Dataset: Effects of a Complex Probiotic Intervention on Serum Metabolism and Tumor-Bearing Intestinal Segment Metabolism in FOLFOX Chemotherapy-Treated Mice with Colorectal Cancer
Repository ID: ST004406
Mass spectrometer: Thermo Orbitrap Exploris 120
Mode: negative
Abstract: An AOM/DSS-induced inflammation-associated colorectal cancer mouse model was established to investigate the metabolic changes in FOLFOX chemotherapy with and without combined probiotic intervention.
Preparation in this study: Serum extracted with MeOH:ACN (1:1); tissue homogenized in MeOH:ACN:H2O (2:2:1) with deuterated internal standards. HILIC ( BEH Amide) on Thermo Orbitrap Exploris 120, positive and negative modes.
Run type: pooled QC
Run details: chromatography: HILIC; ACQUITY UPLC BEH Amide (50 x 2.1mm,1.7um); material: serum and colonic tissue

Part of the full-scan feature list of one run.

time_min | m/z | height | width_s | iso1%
1.71 | 303.011 | 5.4e5 | 3 | -
1.71 | 227.043 | 5.1e5 | 8 | -
1.71 | 287.089 | 5.1e5 | 3 | -
1.71 | 777.565 | 4.7e5 | 5 | -
1.71 | 119.946 | 4.7e5 | 4 | -
1.71 | 99.045 | 4.6e5 | 2 | -
1.71 | 85.174 | 4.5e5 | 3 | -
1.71 | 778.570 | 4.2e5 | 6 | -
1.71 | 84.839 | 4.2e5 | 3 | -
1.71 | 166.835 | 4.0e5 | 3 | -
1.71 | 217.029 | 3.9e5 | 9 | -
1.71 | 105.019 | 3.8e5 | 8 | -
1.71 | 818.600 | 3.7e5 | 11 | -
1.71 | 336.175 | 3.3e5 | 3 | -
1.71 | 119.034 | 2.9e5 | 5 | -
1.71 | 713.558 | 2.9e5 | 5 | -
1.71 | 208.027 | 2.7e5 | 9 | -
1.71 | 145.050 | 2.6e5 | 5 | -
1.71 | 884.533 | 2.5e5 | 5 | -
1.71 | 309.206 | 2.4e5 | 19 | -
1.72 | 792.584 | 2.0e6 | 4 | -
1.72 | 298.068 | 1.8e6 | 11 | -
1.72 | 82.282 | 1.3e6 | 5 | -
1.72 | 81.724 | 9.8e5 | 5 | -
1.72 | 191.019 | 9.3e5 | 17 | -
1.72 | 226.011 | 8.7e5 | 5 | -
1.72 | 373.149 | 8.5e5 | 2 | -
1.72 | 122.975 | 8.2e5 | 5 | -
1.72 | 790.569 | 8.0e5 | 5 | -
1.72 | 228.992 | 6.6e5 | 5 | -
1.72 | 823.521 | 6.5e5 | 5 | 63
1.72 | 165.018 | 5.2e5 | 4 | -
1.72 | 793.477 | 5.2e5 | 5 | -
1.72 | 395.098 | 5.0e5 | 3 | -
1.72 | 279.134 | 4.7e5 | 3 | -
1.72 | 839.495 | 4.7e5 | 5 | 44
1.72 | 135.894 | 4.5e5 | 14 | -
1.72 | 369.227 | 4.2e5 | 5 | -
1.72 | 179.988 | 4.2e5 | 20 | -
1.72 | 81.836 | 4.0e5 | 5 | -
